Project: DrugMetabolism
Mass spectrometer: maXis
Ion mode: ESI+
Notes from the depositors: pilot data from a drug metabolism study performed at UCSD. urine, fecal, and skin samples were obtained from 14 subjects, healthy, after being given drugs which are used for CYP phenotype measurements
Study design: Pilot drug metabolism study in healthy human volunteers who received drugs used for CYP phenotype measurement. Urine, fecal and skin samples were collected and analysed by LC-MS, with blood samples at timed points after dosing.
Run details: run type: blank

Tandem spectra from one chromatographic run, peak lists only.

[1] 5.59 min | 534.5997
534.5963/100, 532.5743/17, 511.0486/14, 508.2086/9, 489.8208/14, 363.1604/9, 357.1531/12, 282.2835/10, 196.8660/16, 187.1214/10

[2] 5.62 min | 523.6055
523.6029/100, 520.6490/8, 520.5687/13, 509.4033/15, 508.4193/9, 507.4225/18, 439.3146/8, 381.3203/7, 256.3135/10, 242.8519/8

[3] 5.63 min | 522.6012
522.5986/100, 520.5764/9, 509.3946/3, 487.8360/2, 479.2514/2, 381.3018/3, 326.9009/2, 256.2650/2, 237.1047/2, 190.9142/2

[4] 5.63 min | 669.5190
669.5240/100, 666.5683/7, 653.4962/7, 652.5114/8, 643.5814/22, 508.4128/8, 507.4137/34, 340.2338/11, 339.2285/17, 283.2596/18

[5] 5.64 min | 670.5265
670.5251/100, 668.6274/13, 653.4827/8, 652.5113/8, 584.4348/8, 508.4266/12, 507.4097/20, 340.2386/7, 339.2251/22, 283.2683/13

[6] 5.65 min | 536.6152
536.6147/100, 534.5981/84, 475.3093/9, 446.7184/9, 388.6759/10, 301.0672/8, 281.2965/18, 242.8510/11, 239.8763/8, 182.9652/10

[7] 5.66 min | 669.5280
669.5220/100, 667.5610/5, 666.5880/7, 653.4897/5, 643.5917/13, 601.4704/4, 508.4337/5, 507.4181/18, 391.3100/6, 339.2290/9

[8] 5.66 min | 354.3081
349.3082/16, 332.3091/41, 331.3008/100, 313.2961/30, 313.2143/14, 295.2806/17, 147.0851/23, 131.0885/18, 129.0727/18, 107.0537/14

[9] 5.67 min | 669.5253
669.5244/100, 653.4945/5, 651.5082/5, 643.5838/9, 601.4960/5, 508.4178/9, 507.4162/30, 391.3060/6, 339.2262/16, 228.9993/6

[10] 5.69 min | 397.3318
395.1954/49, 380.3220/40, 379.3126/100, 317.3839/49, 293.1782/54, 253.0959/40, 209.0571/41, 139.0368/42, 115.9617/41, 107.9635/46

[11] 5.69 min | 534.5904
532.5763/100, 531.4794/29, 519.3798/36, 372.1260/42, 364.1746/29, 299.3081/41, 285.9612/36, 282.2811/44, 181.0924/29, 80.0024/30

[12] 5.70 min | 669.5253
669.5230/100, 667.5297/6, 653.4977/6, 643.5912/8, 510.4120/5, 508.4188/6, 507.4153/15, 339.2286/24, 179.0003/5, 137.0095/6

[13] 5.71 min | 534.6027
532.5842/100, 532.4604/51, 471.3872/58, 452.1877/54, 434.7631/56, 423.7556/58, 383.9357/54, 300.3123/51, 299.0494/58, 209.9653/63

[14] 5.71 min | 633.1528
633.1513/100, 372.1062/9, 371.0960/8, 357.0678/12, 337.3195/6, 336.3858/6, 311.2940/5, 227.0363/6, 226.0694/6, 153.0577/10

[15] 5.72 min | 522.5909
522.5974/100, 520.5891/6, 519.4366/3, 508.4166/5, 507.4097/3, 495.8606/2, 285.3338/2, 271.1263/2, 270.3167/3, 90.9794/2

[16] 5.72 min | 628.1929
391.3055/25, 374.0923/23, 371.1039/100, 356.0661/41, 355.0695/71, 341.0204/24, 299.0643/34, 297.0830/30, 285.0128/55, 223.0609/42

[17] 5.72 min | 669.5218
669.5209/100, 667.5194/5, 651.5087/6, 643.5803/11, 508.4179/9, 507.4176/33, 415.2367/7, 392.3119/4, 339.2223/8, 283.2562/4

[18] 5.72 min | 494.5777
492.3600/78, 491.2972/72, 448.3018/70, 443.8009/80, 336.1189/100, 330.7860/70, 165.0841/70, 140.0731/78, 123.0435/70, 107.9644/89

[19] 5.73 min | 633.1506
633.1499/100, 374.1013/2, 373.0971/4, 372.1152/3, 358.0627/2, 357.0677/3, 356.0770/2, 355.0748/2, 299.0712/2, 223.0636/2

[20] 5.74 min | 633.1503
633.1500/100, 631.5587/2, 374.0802/2, 373.0971/4, 372.1035/3, 371.1000/3, 357.0603/3, 355.0774/2, 226.0628/2, 223.0625/2

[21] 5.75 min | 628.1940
372.1026/25, 371.1018/100, 360.0294/19, 356.0652/26, 355.0712/49, 299.0620/33, 297.0807/21, 285.0131/19, 281.0514/20, 223.0643/46

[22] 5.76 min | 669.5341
669.5245/100, 667.5755/9, 667.5147/8, 653.4869/7, 643.5822/7, 567.3809/5, 508.4163/20, 507.4194/21, 339.2251/8, 283.2640/10

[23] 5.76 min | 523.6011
523.5959/100, 509.4142/10, 508.4200/7, 507.4146/23, 439.3119/5, 409.0937/7, 360.2399/5, 331.2858/7, 271.1284/14, 266.8564/5

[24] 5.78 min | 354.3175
349.3214/20, 332.3058/33, 331.3045/100, 313.2798/19, 295.2814/16, 175.1092/14, 147.0851/29, 131.0918/22, 99.0625/22, 77.0033/28

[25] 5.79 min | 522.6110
520.4083/19, 519.4169/29, 507.4161/100, 488.8125/21, 377.7810/33, 284.0561/27, 201.0152/19, 198.8638/19, 158.9686/19, 155.0657/24

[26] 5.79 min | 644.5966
602.4842/46, 485.2864/34, 391.2967/100, 311.1551/41, 245.1128/35, 196.8518/30, 163.0771/32, 141.0205/33, 138.0142/36, 134.9907/40

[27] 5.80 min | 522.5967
522.5969/100, 519.4307/2, 509.3916/3, 509.3545/2, 507.4181/4, 496.8398/4, 298.3528/2, 239.0831/2, 191.9583/2, 184.8937/2

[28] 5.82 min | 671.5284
671.5243/27, 669.6450/7, 669.5225/100, 669.3379/7, 668.6119/8, 653.5085/9, 601.4822/8, 508.4261/15, 507.4162/23, 339.2248/17

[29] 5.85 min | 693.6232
691.5901/42, 678.5762/28, 676.6009/79, 675.5976/100, 440.3205/43, 439.3224/78, 397.8999/25, 365.2467/28, 255.1785/25, 184.9980/31

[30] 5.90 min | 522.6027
522.5968/100, 520.5630/2, 507.4120/7, 497.8079/2, 312.7798/2, 298.3440/2, 284.3259/2, 270.3152/2, 189.0122/2, 151.1549/2

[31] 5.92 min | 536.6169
536.6113/100, 534.5931/41, 534.5257/6, 489.8038/8, 419.2260/6, 355.0742/6, 299.3061/10, 282.2792/28, 281.2968/8, 233.9233/5

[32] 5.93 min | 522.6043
522.5992/100, 520.5771/8, 508.4161/2, 507.4177/7, 481.2333/2, 381.0986/2, 270.3150/2, 254.8286/2, 190.8993/2, 169.1929/2

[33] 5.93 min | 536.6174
536.6112/100, 534.5966/50, 533.5897/18, 489.8115/10, 299.3071/22, 283.2894/10, 282.3167/7, 281.2953/9, 249.9081/6, 242.8501/7

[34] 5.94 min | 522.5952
522.5974/100, 520.8176/2, 520.5871/3, 507.4137/3, 439.3125/2, 432.6869/2, 298.3472/2, 196.8642/2, 188.0001/2, 126.0267/2

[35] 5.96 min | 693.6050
693.6130/100, 691.4239/8, 677.5984/8, 675.6108/21, 675.5344/7, 575.3494/5, 439.3241/5, 380.7535/5, 335.3368/5, 190.9034/5

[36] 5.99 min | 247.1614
247.1634/8, 204.8524/3, 172.9772/5, 148.0907/5, 125.0898/16, 124.0864/100, 124.0548/7, 82.0282/7

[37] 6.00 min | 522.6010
522.5985/100, 520.5894/8, 520.2668/2, 509.3999/2, 508.4183/2, 507.4217/3, 352.0938/2, 310.3257/2, 285.3340/2, 278.8072/2

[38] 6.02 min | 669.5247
669.5209/100, 651.5083/6, 644.5938/5, 643.5831/7, 509.4231/6, 507.4159/31, 339.2277/14, 311.3010/5, 283.2621/8, 194.9961/6

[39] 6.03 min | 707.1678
707.1685/100, 705.4550/3, 691.6024/10, 644.0110/7, 431.1716/3, 391.0247/4, 272.8741/3, 264.1034/4, 181.0840/3, 140.0681/3

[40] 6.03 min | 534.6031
534.5971/12, 532.5808/2, 300.3145/3, 299.3079/39, 283.2817/15, 282.2805/100, 281.2971/25

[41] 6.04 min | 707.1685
707.1685/100, 691.5989/2, 373.1116/2, 371.1100/3, 358.0753/2, 357.0710/4, 356.0658/1, 299.0755/2, 283.0501/1, 224.0680/1

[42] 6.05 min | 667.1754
643.5792/26, 507.4141/72, 431.0886/34, 429.0909/100, 359.0294/30, 357.0729/21, 355.0725/48, 340.2238/20, 339.2247/38, 239.0942/32

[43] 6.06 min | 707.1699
707.1687/100, 692.6072/1, 447.1233/1, 379.3177/1, 373.1008/3, 372.1049/3, 360.0358/1, 356.0768/2, 355.0632/1, 223.0658/2

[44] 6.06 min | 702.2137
445.1198/37, 429.0874/28, 371.1025/100, 359.0308/24, 355.0677/58, 342.0132/23, 299.0629/27, 297.0821/31, 285.0100/24, 223.0638/27

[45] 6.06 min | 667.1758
508.4265/37, 507.4174/100, 430.0888/40, 429.0871/66, 355.0695/40, 339.2294/44, 311.3018/32, 284.2693/25, 226.0597/24, 179.9962/28

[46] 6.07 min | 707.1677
707.1710/100, 704.4587/4, 657.9958/4, 466.9001/4, 373.1044/8, 357.0194/4, 256.0609/4, 224.0387/4, 223.0837/4, 200.8600/4

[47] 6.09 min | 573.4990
573.5004/100, 556.4089/10, 529.7703/10, 503.8265/9, 403.2531/16, 399.2844/11, 380.8102/10, 357.1641/10, 289.9086/11, 129.9397/11

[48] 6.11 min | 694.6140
694.6157/100, 680.5698/9, 677.5894/18, 676.6089/16, 675.6079/32, 611.0029/9, 593.7002/9, 560.5338/11, 559.5238/30, 431.2100/7

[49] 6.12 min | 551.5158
551.5228/67, 549.2862/63, 548.6166/38, 475.0223/42, 337.3177/50, 306.1340/38, 299.3084/100, 295.2741/38, 282.2803/52, 107.9702/35

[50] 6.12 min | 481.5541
481.5532/88, 436.7350/72, 340.2858/72, 284.2500/74, 243.1870/72, 242.8506/100, 239.1416/95, 218.9174/72, 212.1689/72, 154.9661/72

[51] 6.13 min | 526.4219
524.6019/36, 523.6029/100, 522.5998/7, 509.4014/14, 507.4202/14, 383.2676/6, 360.8828/10, 327.3003/9, 277.8977/6, 222.1014/7

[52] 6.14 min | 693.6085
693.6178/100, 691.4941/5, 676.6088/4, 675.6027/6, 559.4927/4, 551.5121/6, 439.3043/4, 339.1566/4, 235.9796/4, 179.0656/4

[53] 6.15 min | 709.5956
707.5891/29, 707.2697/12, 707.1674/100, 692.5876/14, 691.5947/25, 661.9889/13, 643.0388/17, 335.2035/14, 310.3239/12, 153.0209/12

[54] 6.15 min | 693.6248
693.6165/100, 691.5008/4, 676.6282/7, 675.6054/17, 653.0966/4, 487.1856/5, 439.3259/13, 311.2910/7, 256.2056/5, 133.9787/5

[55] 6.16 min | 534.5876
532.5837/3, 520.5453/4, 471.7971/3, 300.3100/4, 299.3075/47, 299.2589/3, 283.2865/9, 282.2806/100, 281.2963/38, 222.1202/3

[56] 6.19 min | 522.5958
522.5989/100, 520.5922/4, 508.4027/1, 507.4148/2, 444.3791/1, 342.0058/2, 299.8217/2, 227.1759/1, 225.0604/1, 80.9441/1

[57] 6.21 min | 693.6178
693.6158/100, 691.4362/7, 677.5998/6, 676.6508/8, 676.6074/8, 675.5983/8, 604.4953/6, 556.7240/6, 411.1827/9, 190.9006/6

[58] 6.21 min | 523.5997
523.6044/100, 520.0537/6, 507.4127/10, 507.3495/6, 447.3718/6, 285.3324/6, 284.3257/8, 280.8391/5, 208.9020/5, 203.0189/7

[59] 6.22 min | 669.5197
669.5204/100, 667.5303/5, 666.5667/6, 653.4879/8, 601.4893/11, 507.4115/18, 392.3005/7, 340.2261/11, 339.2329/11, 313.3246/6

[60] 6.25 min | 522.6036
522.5975/100, 520.5805/4, 519.4562/2, 507.4085/4, 497.9346/2, 439.3225/3, 357.0837/2, 298.3550/3, 274.9531/2, 270.3126/2

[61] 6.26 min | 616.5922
616.5882/100, 601.4286/20, 540.0076/53, 477.9950/42, 391.9799/21, 373.1773/20, 331.9566/20, 298.2804/21, 256.8218/29, 224.8601/19

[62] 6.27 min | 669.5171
669.5231/100, 667.5036/5, 653.5126/9, 643.5881/8, 584.4093/4, 508.4209/17, 507.4188/29, 498.9214/6, 339.2317/14, 311.2965/6

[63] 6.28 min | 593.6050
593.5969/47, 507.4128/22, 505.3994/14, 327.3387/16, 312.7774/15, 311.3132/11, 310.3128/100, 309.3250/35, 235.0639/11, 195.0968/12

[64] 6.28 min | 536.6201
534.5999/88, 534.4604/21, 489.8120/14, 408.7856/10, 300.3147/17, 299.3147/29, 290.8274/9, 283.2790/14, 282.2791/100, 281.2971/26

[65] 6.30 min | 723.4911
686.4423/34, 685.4367/100, 665.4704/6, 664.4550/19, 663.4510/19, 608.3946/6, 607.3876/14, 552.3182/5, 551.3271/15, 495.2696/18

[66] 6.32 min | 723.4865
686.4395/32, 685.4332/100, 665.4598/6, 664.4545/14, 663.4504/16, 608.3982/9, 607.4014/7, 552.3435/8, 551.3268/9, 495.2660/18

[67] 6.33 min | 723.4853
687.4416/7, 686.4384/35, 685.4359/100, 664.4598/14, 663.4534/21, 608.3929/8, 607.3922/12, 551.3317/9, 495.2632/6, 383.1413/4

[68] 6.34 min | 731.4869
729.4740/8, 688.4415/33, 687.4411/100, 686.4363/72, 618.4162/8, 618.3710/9, 551.3271/11, 536.6134/8, 416.0276/7, 90.9652/9

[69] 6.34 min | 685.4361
685.4360/100, 683.5350/1

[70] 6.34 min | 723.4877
687.4388/8, 686.4402/27, 685.4360/100, 664.4565/12, 663.4572/33, 608.3900/7, 607.3909/14, 551.3318/11, 495.2666/9, 439.2055/6

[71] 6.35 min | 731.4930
731.4950/10, 729.5749/6, 707.4879/6, 688.4481/31, 687.4417/100, 686.4457/43, 663.4471/13, 607.3921/9, 567.2885/6, 384.7791/8

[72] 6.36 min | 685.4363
685.4369/100

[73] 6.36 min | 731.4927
731.4963/6, 689.4693/5, 688.4426/17, 687.4432/100, 686.4385/47, 685.4448/8, 607.3832/4, 383.1497/5, 381.3179/4, 259.1292/4

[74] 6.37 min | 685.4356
685.4359/100, 665.4586/1

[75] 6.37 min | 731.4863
731.4935/7, 689.0414/7, 688.4468/28, 687.4441/100, 686.4370/84, 685.4305/13, 607.3920/8, 393.2784/6, 180.9727/5, 133.9813/6

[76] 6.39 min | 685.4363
685.4355/100

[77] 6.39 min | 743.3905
686.4384/33, 685.4413/100, 504.1025/13, 503.1028/12, 447.0948/15, 417.0363/12, 300.0556/11, 299.0645/36, 281.0578/15, 227.0401/20

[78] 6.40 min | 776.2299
446.1196/47, 429.0888/49, 372.0988/31, 371.1019/95, 357.0679/31, 356.0736/57, 355.0721/100, 299.0644/50, 266.9992/35, 113.0703/32

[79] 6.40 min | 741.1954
686.4407/41, 685.4418/60, 503.1091/85, 415.0444/28, 359.0296/37, 341.0150/34, 300.0668/34, 299.0610/100, 281.0503/37, 239.0985/33

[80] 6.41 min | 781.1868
781.1873/100, 373.0978/3, 372.1035/5, 371.1065/6, 357.0688/5, 355.0700/5, 301.0650/3, 299.0610/4, 223.0628/4, 124.0858/3

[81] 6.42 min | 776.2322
446.1247/36, 445.1216/62, 429.0913/47, 372.1036/34, 371.1019/100, 359.0290/42, 356.0713/37, 355.0704/98, 297.0807/47, 281.0511/33

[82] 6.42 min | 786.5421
784.1887/53, 784.0789/4, 783.1853/100, 664.4506/9, 663.4532/7, 607.3845/11, 552.3283/5, 495.2692/7, 124.0865/24, 123.0897/5

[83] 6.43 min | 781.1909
781.1877/100, 447.1213/5, 373.1060/6, 372.1013/9, 371.1034/9, 357.0693/5, 301.0654/5, 299.0619/5, 124.0856/5, 116.0785/5

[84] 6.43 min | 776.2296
445.1295/18, 430.0927/23, 415.0314/19, 372.1070/39, 371.1016/78, 357.0749/18, 355.0708/100, 297.0797/21, 281.0512/27, 114.0671/21

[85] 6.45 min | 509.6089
284.3339/100, 256.2941/71

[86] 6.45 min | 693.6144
693.6158/100, 691.4985/7, 679.5715/8, 676.6052/9, 675.6232/8, 626.9536/7, 440.3004/6, 439.3221/8, 254.8235/6, 191.0326/6

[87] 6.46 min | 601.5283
601.5234/100, 598.4674/32, 508.4215/13, 485.1099/9, 402.7241/10, 281.1132/9, 229.0092/10, 216.9287/9, 194.9968/9, 179.0012/13

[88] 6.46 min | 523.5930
521.5737/38, 520.8851/36, 520.5842/44, 508.4306/81, 507.4216/100, 440.9832/62, 422.4265/45, 240.9708/51, 177.0103/36, 80.9443/45

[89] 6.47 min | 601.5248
601.5288/100, 599.4649/23, 598.4793/18, 509.4236/9, 508.4245/22, 404.1556/9, 226.9511/11, 213.0054/14, 198.9893/8, 169.1007/8

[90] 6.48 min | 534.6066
534.6031/100, 532.5803/15, 489.8044/20, 471.7947/14, 459.3583/12, 299.3098/30, 283.2761/18, 282.3128/23, 282.2815/25, 281.2948/13

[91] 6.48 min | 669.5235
669.5290/100, 667.5125/7, 666.5742/7, 643.5739/8, 583.4073/12, 508.4115/11, 507.4156/26, 339.2294/32, 283.2601/8, 248.0915/7

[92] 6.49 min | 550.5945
550.5923/100, 548.6368/8, 547.3743/5, 547.3198/5, 475.3480/5, 410.2473/5, 382.3269/5, 306.8938/7, 296.3313/8, 238.9467/5

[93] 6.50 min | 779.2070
779.2082/100, 776.6935/30, 447.1190/26, 372.1046/35, 371.1041/50, 360.0282/31, 356.0619/31, 297.0845/30, 281.0586/31, 223.0556/26

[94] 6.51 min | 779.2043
779.2108/100, 665.5716/10, 447.1099/7, 446.1208/15, 431.0868/9, 373.1048/13, 372.0984/8, 371.1009/24, 357.0711/11, 297.0816/9

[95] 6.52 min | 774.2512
607.3906/18, 445.1163/24, 373.0978/26, 372.1016/65, 371.1025/80, 360.0233/28, 359.0323/25, 355.0727/100, 285.0050/23, 223.0621/32

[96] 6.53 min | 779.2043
779.2089/100, 446.1212/8, 373.1118/12, 372.0997/12, 371.1049/7, 357.0754/5, 355.0726/11, 299.0652/9, 267.9957/5, 225.0619/6

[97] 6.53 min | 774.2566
446.1435/13, 445.1256/53, 430.0954/21, 429.0848/18, 373.0988/24, 372.1042/30, 371.1021/100, 355.0690/50, 299.0616/34, 223.0614/13

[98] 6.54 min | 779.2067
779.2070/100, 447.1208/8, 445.1227/10, 373.1049/25, 372.1022/18, 371.1010/17, 357.0762/11, 355.0695/24, 297.0876/7, 223.0654/6

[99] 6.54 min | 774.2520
447.1177/29, 446.1259/28, 445.1181/67, 429.0883/36, 372.1018/34, 371.1022/100, 356.0694/27, 355.0712/100, 299.0599/29, 297.0785/27

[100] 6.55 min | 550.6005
548.6215/44, 548.5751/100, 509.0327/48, 385.1312/46, 311.3013/44, 298.3074/51, 293.0962/66, 268.2996/59, 251.1382/46, 140.9086/54

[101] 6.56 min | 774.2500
447.1250/14, 446.1181/17, 445.1212/31, 429.0958/14, 373.1039/14, 372.1030/26, 371.1069/100, 355.0704/46, 299.0634/21, 285.0056/16

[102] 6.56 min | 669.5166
669.5242/100, 667.7900/6, 667.5755/6, 653.4927/7, 643.5715/6, 509.4163/10, 508.4183/15, 507.4141/14, 339.2253/15, 311.3018/6

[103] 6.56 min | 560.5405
558.4409/100, 543.2873/58, 295.0906/64, 290.9652/61, 282.2827/70, 205.1332/58, 190.9021/66, 173.0175/59, 134.1094/56, 108.9644/70

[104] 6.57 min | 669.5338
667.5098/38, 667.4484/30, 667.0410/35, 654.4821/30, 653.4958/68, 583.4137/33, 508.4132/99, 507.4101/100, 340.2213/30, 339.2285/71

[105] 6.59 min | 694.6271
694.6168/100, 691.4791/8, 677.5898/14, 675.6076/15, 535.4405/8, 469.3335/7, 439.3092/10, 312.3127/9, 296.1946/9, 146.0991/11

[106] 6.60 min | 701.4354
701.4266/100, 664.3301/12, 659.4219/12, 500.8006/13, 436.7208/12, 343.1349/13, 297.0943/13, 223.0622/24, 180.0347/12, 141.0527/13

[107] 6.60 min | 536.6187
536.6136/100, 534.6004/69, 534.0469/8, 489.7972/13, 300.2981/6, 299.3071/11, 283.2821/9, 282.2794/34, 281.2972/9, 198.8621/6

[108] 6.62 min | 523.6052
523.6038/100, 521.5799/6, 520.5851/9, 516.3315/5, 507.4194/7, 330.8442/9, 298.3477/7, 284.3265/8, 196.8667/11, 83.0477/6

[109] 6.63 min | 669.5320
669.5266/100, 667.5366/5, 666.5739/4, 651.5187/5, 643.5831/7, 567.3842/4, 507.4187/15, 339.2286/5, 256.8228/4, 121.0114/4

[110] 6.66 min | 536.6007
534.5966/100, 534.4753/9, 489.8077/18, 404.1176/8, 371.0149/8, 299.3055/24, 284.3342/10, 283.2838/8, 282.2796/65, 182.0014/8

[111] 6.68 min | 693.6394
691.4579/38, 690.4836/45, 678.5895/40, 677.6047/58, 675.6023/100, 675.0036/36, 333.8507/40, 221.1687/35, 109.1007/91, 80.9476/55

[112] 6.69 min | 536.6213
536.6149/100, 534.5981/62, 489.8018/6, 471.8025/13, 299.3038/17, 283.2873/12, 282.2809/15, 281.3117/8, 256.8239/7, 123.0895/6

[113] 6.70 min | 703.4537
703.4553/100, 701.4366/20, 701.3857/13, 613.5963/11, 395.1488/10, 395.0129/11, 371.1010/31, 341.3349/11, 275.2748/13, 258.8190/11

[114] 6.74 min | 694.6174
694.6185/100, 691.4011/11, 689.1637/10, 678.6005/9, 677.6094/10, 676.6166/13, 675.5916/20, 559.4523/10, 433.3614/10, 391.2130/10

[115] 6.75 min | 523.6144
517.8265/36, 509.4148/26, 508.4212/38, 507.4178/95, 465.0565/26, 402.8907/25, 377.7545/25, 312.1570/29, 298.3480/26, 270.3170/100

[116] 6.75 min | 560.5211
560.5206/100, 443.1835/22, 377.9762/19, 297.2904/22, 284.9595/25, 268.7736/28, 258.1957/19, 209.0790/20, 165.9222/20, 80.9456/21

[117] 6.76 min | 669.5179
669.5256/100, 667.5388/4, 654.5057/5, 651.5475/4, 509.4196/6, 507.4237/8, 339.2295/17, 322.0092/5, 276.8239/4, 136.0508/4

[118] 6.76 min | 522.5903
520.5826/100, 510.5739/24, 508.8235/20, 507.4177/32, 496.8347/20, 448.9287/23, 439.3192/31, 350.9835/23, 336.0163/20, 213.9865/24
